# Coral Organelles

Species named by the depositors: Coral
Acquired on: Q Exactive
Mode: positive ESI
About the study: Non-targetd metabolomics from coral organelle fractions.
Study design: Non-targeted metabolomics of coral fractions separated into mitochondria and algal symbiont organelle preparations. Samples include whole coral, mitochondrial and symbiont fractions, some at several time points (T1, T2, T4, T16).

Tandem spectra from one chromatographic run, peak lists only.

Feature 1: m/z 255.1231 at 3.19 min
255.1233 50, 241.1025 17, 240.0998 100, 198.1001 5,
171.0908 19, 157.0754 5, 156.0674 19, 144.0796 5,
130.0656 7

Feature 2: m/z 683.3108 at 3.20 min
681.3242 10, 634.2817 24, 633.2791 69, 622.0338 14,
570.3094 11, 562.2607 10, 561.2546 30, 490.2235 24,
431.2023 20, 421.2166 15, 393.1649 12, 360.1586 23,
336.1292 36, 334.1413 11, 328.1838 12, 318.1213 11,
306.1539 27, 270.1064 12, 256.1038 25, 249.0976 23,
245.1212 10, 244.1256 29, 235.1158 48, 229.1552 11,
229.1172 16, 217.1339 17, 215.1423 11, 195.0763 21,
185.1629 13, 185.0736 13, 173.0919 100, 167.0761 23,
166.0601 10, 159.0843 10, 136.0746 16, 104.0528 10

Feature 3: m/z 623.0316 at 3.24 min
623.0316 98, 559.0162 4, 558.0158 32, 541.0086 12,
540.0049 100, 477.9878 38, 475.9926 25, 457.9821 7,
455.9863 19, 415.9702 14, 413.9763 15, 395.9679 4,
393.9689 21, 353.9555 4, 351.9580 8, 331.9517 9,
291.9391 5, 290.9262 4, 289.9405 6, 269.9352 5

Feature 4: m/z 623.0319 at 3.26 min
623.0317 100, 558.0176 28, 541.0095 12, 540.0066 93,
478.9853 5, 477.9899 35, 475.9933 21, 457.9850 6,
455.9870 17, 415.9729 15, 413.9742 14, 395.9662 4,
393.9697 19, 353.9542 4, 351.9598 10, 333.9499 4,
331.9538 10, 311.9484 4, 291.9409 4, 290.9266 5,
289.9418 8, 287.9466 4, 269.9354 4, 125.9923 4

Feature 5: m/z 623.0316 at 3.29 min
623.0321 90, 558.0174 30, 541.0097 12, 540.0060 100,
477.9889 39, 475.9927 23, 457.9813 6, 455.9862 19,
415.9724 13, 413.9760 13, 395.9615 4, 393.9708 17,
351.9585 8, 331.9536 13, 289.9414 7, 287.9470 4,
125.9922 5

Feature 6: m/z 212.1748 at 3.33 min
212.1747 25, 171.1570 14, 170.1530 64, 153.1452 16,
152.1423 100, 126.1279 6, 110.0943 5, 109.0994 8

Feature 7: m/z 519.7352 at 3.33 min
494.2592 9, 493.2569 20, 382.2219 27, 366.1993 15,
365.1959 49, 348.1950 12, 347.1870 35, 300.1019 14,
286.1438 10, 283.0731 49, 274.1190 16, 263.1454 9,
255.0980 10, 253.1235 18, 252.1093 100, 248.1322 9,
247.1280 31, 239.0799 17, 235.0819 17, 227.1136 9,
224.1130 10, 211.0920 14, 209.0939 16, 207.0908 18,
201.1241 13, 200.1412 20, 186.0688 9, 185.1256 11,
185.0730 53, 183.1143 16, 169.0803 9, 159.0892 24,
157.0726 20, 129.0990 11, 120.0786 18, 110.0704 52

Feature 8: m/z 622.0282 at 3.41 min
622.0292 100, 559.0202 1, 558.0156 5, 541.0099 2,
540.0054 16, 478.9869 1, 477.9897 6, 475.9937 4,
457.9835 1, 455.9868 3, 415.9727 2, 413.9763 2,
395.9640 1, 393.9693 3, 373.9650 1, 353.9529 1,
351.9589 1, 331.9534 2, 290.9274 1, 289.9427 1,
287.9465 1, 269.9363 1, 125.9919 1

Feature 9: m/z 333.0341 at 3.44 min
333.0348 17, 255.1198 12, 254.1158 100, 236.9844 5,
234.9854 5, 184.0607 5, 156.0664 8

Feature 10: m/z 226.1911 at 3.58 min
226.1906 100, 209.1815 4, 209.1620 5, 202.0167 5,
199.0419 4, 198.1960 8, 196.0899 4, 192.1355 4,
186.9953 4, 185.0199 4, 184.1676 5, 167.1481 8,
166.1604 21, 166.0943 5, 158.9937 4, 154.0753 4,
144.9834 5, 140.1163 4, 137.0105 4, 134.0956 4,
131.0876 5, 119.0885 9, 106.0638 4, 97.0389 5,
96.0795 5

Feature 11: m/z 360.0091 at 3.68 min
298.1505 6, 240.1947 5, 232.1357 11, 216.1160 15,
215.1100 100, 211.1459 4, 187.1201 9, 186.1301 17,
185.1663 8, 184.0638 4, 169.1057 74, 169.0777 5,
159.0951 6, 157.1042 5, 155.0929 6, 153.1301 6,
146.1161 5, 135.1173 4, 127.0592 9, 123.1175 4

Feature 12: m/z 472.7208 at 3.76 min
438.2272 5, 429.1920 5, 397.1676 4, 385.1328 5,
320.1102 6, 302.1808 5, 284.1354 4, 283.1273 7,
282.1215 33, 271.1646 4, 270.1594 4, 266.8625 5,
256.1433 9, 245.1836 5, 244.1712 5, 238.1435 4,
237.1204 7, 227.1788 6, 217.1217 6, 214.1311 10,
213.1228 100, 213.0653 7, 210.1283 5, 209.1264 16,
201.1192 4, 195.1531 5, 185.0686 6, 181.1335 4,
160.0956 4, 159.0797 4, 132.1029 5, 130.0547 4,
120.0803 20, 120.0632 12, 116.0716 18, 103.0594 5

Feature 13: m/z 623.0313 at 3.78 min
623.0316 80, 558.0157 32, 541.0089 11, 540.0057 100,
478.9878 5, 477.9893 37, 475.9923 24, 457.9812 6,
455.9853 18, 415.9709 13, 413.9758 15, 395.9637 5,
393.9701 22, 353.9560 5, 351.9583 8, 333.9483 5,
331.9535 11, 291.9390 4, 289.9422 7, 287.9483 5,
269.9367 4

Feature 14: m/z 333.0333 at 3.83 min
333.0337 76, 321.0144 7, 320.0070 71, 319.0125 17,
318.0098 100, 317.9564 4, 281.2009 5, 254.1125 10,
250.9980 16, 248.9876 9, 240.0749 5, 235.9770 7,
233.9818 7, 233.9559 5, 208.9808 5, 197.0907 7,
173.1018 5, 170.0818 16, 169.0743 11, 156.0690 6,
155.0573 8

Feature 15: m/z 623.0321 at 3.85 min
623.0312 96, 558.0148 33, 541.0079 12, 540.0063 100,
478.9920 5, 477.9883 38, 475.9935 24, 457.9831 5,
455.9866 21, 415.9726 14, 413.9762 16, 393.9708 21,
373.9639 4, 352.9450 4, 351.9575 9, 331.9522 12,
290.9275 5, 289.9433 8, 287.9478 5, 269.9368 5

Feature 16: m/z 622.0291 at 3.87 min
622.0290 100, 559.0195 1, 558.0156 5, 541.0086 2,
540.0053 16, 477.9883 6, 475.9938 3, 457.9864 1,
455.9868 3, 415.9728 2, 413.9751 2, 395.9655 1,
393.9688 3, 353.9547 1, 351.9611 2, 333.9482 1,
331.9531 2, 329.9572 1, 291.9377 1, 290.9247 1,
289.9425 1, 287.9448 1, 269.9362 1, 125.9919 1

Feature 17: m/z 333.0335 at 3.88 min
333.0333 11, 320.0091 5, 255.1207 14, 254.1170 100,
232.9694 7, 226.0992 4, 156.0644 5

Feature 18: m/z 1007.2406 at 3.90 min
1007.2394 100, 1004.8589 2, 1004.3517 1, 1003.8240 2,
1003.4955 1, 1003.4040 1, 1003.2618 1, 1003.1663 1,
1002.9609 3, 1002.7595 1, 1002.4601 1, 1000.7579 1,
1000.0679 2, 998.5413 1, 996.9670 2, 994.8931 1,
991.7712 2, 989.6578 1, 986.5204 1, 974.0833 1,
965.4512 1, 956.9321 1, 956.7241 1, 956.4960 1,
956.2410 1, 929.8498 1, 397.2002 1, 389.2468 1,
229.1551 1, 207.1119 1, 204.1062 2, 203.0992 7

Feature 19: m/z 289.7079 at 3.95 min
288.1950 12, 284.1985 12, 281.7144 11, 281.2106 31,
280.7016 30, 274.0527 32, 268.2106 32, 266.1935 31,
246.0766 19, 244.2113 17, 243.1060 11, 230.1860 29,
228.1755 17, 202.1576 40, 190.0823 11, 188.1074 11,
175.1122 12, 174.1256 12, 172.1176 14, 171.0481 11,
159.1002 11, 156.0946 12, 153.0819 13, 147.0993 21,
144.0865 13, 136.0738 12, 134.0928 31, 133.0876 45,
133.0698 13, 132.9711 11, 132.0788 100, 132.0573 14,
130.0689 11, 120.0818 12, 118.0660 20, 106.0661 15

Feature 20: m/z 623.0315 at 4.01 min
623.0333 98, 558.0159 36, 541.0088 11, 540.0051 100,
478.9846 4, 477.9880 37, 475.9913 24, 457.9850 7,
455.9838 19, 416.9514 4, 415.9700 14, 413.9745 15,
395.9660 5, 393.9688 22, 373.9626 5, 351.9586 10,
333.9495 4, 331.9507 11, 291.9383 5, 289.9412 7,
274.9335 4

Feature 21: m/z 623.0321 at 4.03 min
623.0315 83, 559.0199 5, 558.0160 35, 541.0078 12,
540.0056 100, 478.9868 5, 477.9890 37, 475.9922 23,
457.9822 7, 455.9848 21, 415.9718 14, 413.9768 15,
395.9644 5, 393.9688 24, 353.9554 5, 351.9591 10,
333.9490 4, 331.9522 11, 329.9577 5, 291.9378 4,
289.9422 6, 269.9347 5

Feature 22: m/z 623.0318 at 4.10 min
623.0323 91, 559.0215 5, 558.0164 34, 541.0079 14,
540.0054 100, 478.9871 5, 477.9889 42, 475.9946 21,
457.9826 8, 455.9857 19, 415.9744 11, 413.9744 15,
395.9661 5, 393.9701 22, 373.9589 4, 353.9546 6,
351.9574 9, 349.9652 4, 331.9517 12, 291.9374 5,
290.9273 5, 289.9414 7, 287.9488 4, 269.9358 5,
125.9918 4

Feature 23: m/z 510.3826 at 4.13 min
510.3829 100, 282.2043 3, 281.1997 21, 231.1927 6,
230.1893 40

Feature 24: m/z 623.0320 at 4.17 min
623.0331 100, 559.0214 4, 558.0160 38, 541.0084 13,
540.0052 97, 478.9860 5, 477.9882 40, 475.9926 22,
457.9835 8, 455.9860 22, 415.9715 14, 413.9749 13,
393.9709 23, 373.9654 4, 353.9525 6, 351.9601 8,
331.9534 12, 329.9568 4, 309.9496 4, 291.9368 5,
289.9431 6, 287.9474 5, 269.9359 4

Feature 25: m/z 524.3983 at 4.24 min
524.3984 100, 522.3829 11, 335.2454 3, 296.2179 2,
295.2159 13, 293.1986 2, 244.2069 2, 231.1922 7,
230.1893 38

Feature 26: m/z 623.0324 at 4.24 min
623.0320 100, 558.0153 27, 541.0096 10, 540.0054 94,
478.9914 4, 477.9894 33, 475.9930 19, 457.9822 6,
455.9866 18, 415.9725 14, 413.9767 14, 393.9698 21,
353.9530 5, 351.9593 8, 333.9473 4, 331.9521 10,
289.9405 5, 287.9472 4

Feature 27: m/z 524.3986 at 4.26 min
524.3983 100, 522.3842 8, 335.2462 3, 296.2183 4,
295.2156 13, 293.1985 2, 244.2041 2, 231.1928 7,
230.1897 37

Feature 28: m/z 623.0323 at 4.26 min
623.0308 94, 558.0153 38, 541.0093 14, 540.0063 100,
478.9854 5, 477.9894 42, 475.9936 21, 457.9821 6,
455.9863 21, 416.9594 4, 415.9721 14, 413.9764 16,
393.9691 22, 373.9633 4, 353.9552 5, 351.9592 10,
331.9519 12, 329.9593 4, 291.9375 5, 289.9442 8,
287.9479 5, 269.9370 5, 125.9916 4

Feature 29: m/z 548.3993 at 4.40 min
548.3984 100, 319.2140 3, 282.2047 3, 281.2012 12,
269.2086 9, 268.2043 34, 231.1936 2, 230.1903 11,
146.0963 1, 132.0811 2

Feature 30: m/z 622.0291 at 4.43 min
622.0289 100, 558.0180 5, 541.0099 2, 540.0059 15,
478.9884 1, 477.9885 6, 475.9933 4, 457.9813 1,
455.9852 3, 415.9729 2, 413.9761 2, 395.9696 1,
393.9702 3, 391.9752 1, 373.9643 1, 353.9561 1,
351.9608 2, 331.9526 2, 329.9565 1, 291.9391 1,
289.9420 1, 287.9481 1, 269.9356 1

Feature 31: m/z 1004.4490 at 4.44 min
1004.4505 100, 1000.4604 8, 1000.1978 7, 1000.1607 7,
999.9423 11, 998.6857 7, 997.9167 14, 997.7079 15,
997.4343 13, 997.1979 10, 979.4125 7, 976.7139 7,
976.4318 16, 976.1396 12, 975.9812 7, 975.9177 19,
975.6677 11, 952.9017 8, 952.6827 8, 952.4051 27,
952.1655 14, 951.9185 36, 951.6883 15, 951.6486 15,
951.4026 18, 947.6265 8, 928.3863 10, 915.1450 7,
914.8774 7, 308.1951 19, 250.1138 20, 233.1497 8,
183.1489 11, 121.0768 11, 120.0784 22, 103.0491 8

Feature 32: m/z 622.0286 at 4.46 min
622.0286 100, 558.0165 5, 541.0065 2, 540.0047 16,
478.9863 1, 477.9880 6, 475.9917 3, 457.9814 1,
455.9858 3, 415.9698 2, 413.9756 3, 395.9649 1,
393.9692 4, 373.9609 1, 353.9568 1, 351.9583 1,
333.9470 1, 331.9529 2, 291.9382 1, 290.9260 1,
289.9450 1, 287.9464 1, 269.9371 1

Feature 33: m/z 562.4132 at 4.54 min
562.4133 100, 560.4015 5, 373.2630 3, 319.2119 2,
296.2111 2, 295.2155 14, 269.2068 10, 268.2043 45,
244.2068 3, 188.1463 2

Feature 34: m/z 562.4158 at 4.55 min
562.4134 100, 560.4072 3, 373.2618 3, 296.2197 2,
295.2162 7, 270.2175 2, 269.2087 6, 268.2045 32,
245.2072 2, 244.2093 1, 229.9647 2, 149.1182 2,
133.0839 2

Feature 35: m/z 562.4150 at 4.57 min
562.4150 100, 560.3973 4, 373.2635 2, 296.2159 4,
295.2173 12, 269.2085 11, 268.2065 44, 244.2085 3,
229.9643 4, 227.9659 2, 132.0809 3

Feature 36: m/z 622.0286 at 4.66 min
622.0291 100, 558.0164 5, 541.0093 2, 540.0056 15,
478.9875 1, 477.9883 6, 475.9944 3, 457.9809 1,
455.9862 3, 415.9706 2, 413.9756 2, 395.9649 1,
393.9696 3, 373.9637 1, 353.9548 1, 351.9573 1,
331.9524 2, 289.9414 1

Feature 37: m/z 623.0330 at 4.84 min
623.0314 100, 559.0230 4, 558.0150 37, 541.0116 13,
540.0060 99, 478.9886 5, 477.9888 40, 475.9925 24,
457.9828 6, 455.9856 21, 415.9731 13, 413.9762 13,
395.9679 4, 393.9695 21, 373.9602 4, 353.9542 5,
351.9591 10, 333.9495 4, 331.9526 13, 329.9546 4,
290.9281 4, 289.9429 8, 287.9471 6

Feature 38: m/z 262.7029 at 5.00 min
260.0935 6, 247.1181 7, 245.2031 5, 244.2038 10,
241.0625 6, 240.1757 8, 236.9914 6, 232.1825 5,
231.1927 22, 230.1911 100, 205.0762 6, 189.1492 6,
182.9848 5, 171.0711 5, 169.1307 8, 168.1270 12,
162.1266 9, 158.9585 6, 154.9506 8, 151.1278 5,
149.1190 5, 148.1035 5, 145.0531 8, 144.0776 8,
137.1007 7, 135.0769 5, 134.1021 10, 133.0594 6,
132.0829 6, 131.0834 5, 130.0630 9, 121.0882 6,
120.0843 6, 117.0540 18, 106.0676 20, 96.0893 5

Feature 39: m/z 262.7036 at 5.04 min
261.1343 14, 233.2116 9, 232.2010 10, 231.1934 14,
230.1898 100, 228.1464 10, 212.1385 9, 207.1236 9,
203.1704 8, 200.1408 8, 193.0234 12, 190.1570 12,
188.1409 23, 187.1231 14, 176.0394 9, 175.1365 12,
168.1264 9, 159.1150 15, 157.9574 9, 157.0963 11,
148.1114 15, 147.1195 10, 146.0932 10, 145.0995 8,
145.0637 9, 139.0056 10, 134.0941 18, 132.0815 22,
130.0713 10, 119.0869 9, 117.0745 11, 117.0425 13,
110.0945 10, 107.0828 13, 106.0694 32, 104.0521 13

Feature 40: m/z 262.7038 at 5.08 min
262.7046 9, 258.1049 7, 257.0861 8, 246.9852 9,
245.1978 9, 244.1983 10, 237.0938 8, 231.1837 22,
230.1881 100, 227.0221 15, 226.0306 25, 225.0412 78,
215.1211 8, 209.1300 8, 207.0871 7, 206.0329 8,
202.1569 10, 201.0959 8, 190.1589 11, 180.0987 10,
176.1443 11, 169.0058 9, 168.1261 20, 162.1317 7,
148.0789 8, 145.1005 10, 143.9930 8, 139.0568 9,
135.1072 7, 134.0995 13, 132.0748 14, 117.0643 8,
107.0896 9, 106.0670 14, 105.0687 8, 95.0867 7
